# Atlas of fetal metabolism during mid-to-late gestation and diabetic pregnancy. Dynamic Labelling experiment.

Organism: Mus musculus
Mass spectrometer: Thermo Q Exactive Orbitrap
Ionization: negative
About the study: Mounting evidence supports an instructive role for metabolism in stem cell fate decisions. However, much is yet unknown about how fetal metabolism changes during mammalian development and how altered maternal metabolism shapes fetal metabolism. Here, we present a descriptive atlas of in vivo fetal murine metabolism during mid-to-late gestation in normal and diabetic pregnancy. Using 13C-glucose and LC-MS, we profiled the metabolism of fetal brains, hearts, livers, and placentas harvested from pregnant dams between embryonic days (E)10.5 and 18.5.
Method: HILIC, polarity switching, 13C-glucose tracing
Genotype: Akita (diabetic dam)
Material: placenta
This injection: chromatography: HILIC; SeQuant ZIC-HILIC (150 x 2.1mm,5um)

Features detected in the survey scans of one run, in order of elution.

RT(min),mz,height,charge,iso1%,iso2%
3.55,221.0109,1.2e5,-,-,-
3.55,192.0643,9.8e4,-,-,-
3.55,114.0227,8.5e4,-,-,-
3.55,192.9966,8.2e4,-,-,-
3.55,230.1133,5.5e4,-,-,-
3.55,359.8690,5.0e4,-,-,-
3.55,237.0870,4.4e4,-,-,-
3.55,253.9051,4.0e4,-,-,-
3.55,77.9682,2.6e4,-,-,-
3.55,148.9511,2.5e4,-,-,-
3.60,73.0280,1.4e5,-,-,-
3.60,310.8764,1.1e5,-,-,-
3.60,129.0153,7.3e4,-,-,-
3.60,201.0366,6.4e4,-,-,-
3.60,118.0291,5.9e4,-,-,-
3.60,133.0298,4.9e4,-,-,-
3.60,263.0220,4.0e4,-,-,-
3.60,269.9779,3.7e4,-,-,-
3.60,213.0633,3.1e4,-,-,-
3.60,145.0496,2.6e4,-,-,-
3.65,92.0367,1.3e5,-,-,-
3.65,350.1077,5.8e4,-,-,-
3.65,223.0383,5.4e4,-,-,-
3.65,375.8425,3.6e4,-,-,-
3.65,164.9535,3.1e4,-,-,-
3.71,177.0325,1.4e5,-,-,-
3.71,217.0514,6.9e4,-,-,-
3.71,143.0447,6.9e4,-,-,-
3.71,328.0437,5.2e4,-,-,-
3.71,432.8136,5.0e4,-,-,-
3.71,199.0145,3.5e4,-,-,-
3.75,360.0700,8.2e4,-,-,-
3.75,308.1241,6.7e4,-,-,-
3.75,226.0820,5.4e4,-,-,-
3.75,219.0761,5.1e4,-,-,-
3.75,251.0776,3.1e4,-,-,-
3.75,118.0032,1.3e4,-,-,-
3.81,204.0628,8.8e4,-,-,-
3.81,173.9828,3.6e4,-,-,-
3.81,206.9486,2.0e4,-,-,-
3.81,170.0809,1.6e4,-,-,-
3.81,209.0894,1.5e4,-,-,-
3.81,239.0641,1.4e4,-,-,-
3.86,159.0760,1.3e5,-,-,-
3.86,149.0441,5.2e4,-,-,-
3.86,415.1819,4.6e4,-,-,-
3.86,189.9568,1.6e4,-,-,-
3.86,227.1641,1.4e4,-,-,-
3.86,228.2038,1.3e4,-,-,-
3.86,215.0546,1.1e4,-,-,-
3.92,164.0565,8.4e4,-,-,-
3.92,185.0918,2.9e4,-,-,-
3.92,181.0353,2.4e4,-,-,-
3.92,125.0957,1.3e4,-,-,-
3.92,255.0381,1.1e4,-,-,-
3.92,310.0954,1.1e4,-,-,-
3.97,156.1016,1.4e5,-,-,-
3.97,155.0084,1.2e5,1,15,-
3.97,196.0715,7.9e4,-,-,-
3.97,322.1132,7.8e4,1,13,-
3.97,220.0918,6.3e4,-,-,-
3.97,320.0910,5.0e4,-,-,-
3.97,218.1022,4.7e4,-,-,-
3.97,296.0989,4.4e4,-,-,-
3.97,265.0433,3.7e4,-,-,-
3.97,448.7879,3.1e4,-,-,-
3.97,281.0172,2.6e4,-,-,-
3.97,206.9101,2.2e4,-,-,-
3.97,391.8169,2.0e4,-,-,-
3.97,199.0712,1.4e4,-,-,-
3.97,321.0096,1.4e4,-,-,-
3.97,504.7539,1.3e4,-,-,-
3.97,336.9839,1.2e4,-,-,-
3.97,246.9028,1.2e4,-,-,-
3.97,125.8989,1.0e4,-,-,-
3.97,279.2319,9.5e3,-,-,-
4.03,243.0612,2.0e5,1,10,-
4.03,189.0867,1.1e5,-,-,-
4.03,326.8502,9.8e4,-,-,-
4.03,195.0432,8.7e4,-,-,-
4.03,150.0158,6.2e4,-,-,-
4.03,382.8164,5.3e4,-,-,-
4.03,176.0551,4.7e4,-,-,-
4.03,165.9898,3.6e4,-,-,-
4.03,110.0345,3.3e4,-,-,-
4.03,200.0552,2.3e4,-,-,-
4.03,144.0651,1.7e4,-,-,-
4.03,431.8090,1.4e4,-,-,-
4.03,201.0869,1.4e4,-,-,-
4.03,125.0593,1.3e4,-,-,-
4.03,94.9823,1.2e4,-,-,-
4.03,260.1279,1.1e4,-,-,-
4.03,116.9194,9.6e3,-,-,-
4.03,145.0856,8.1e3,-,-,-
4.08,245.0768,1.3e5,1,11,-
4.08,198.1123,1.0e5,-,-,-
4.08,253.0490,3.0e4,-,-,-
4.08,201.1119,2.2e4,-,-,-
4.08,153.0290,1.8e4,-,-,-
4.08,209.0531,1.6e4,-,-,-
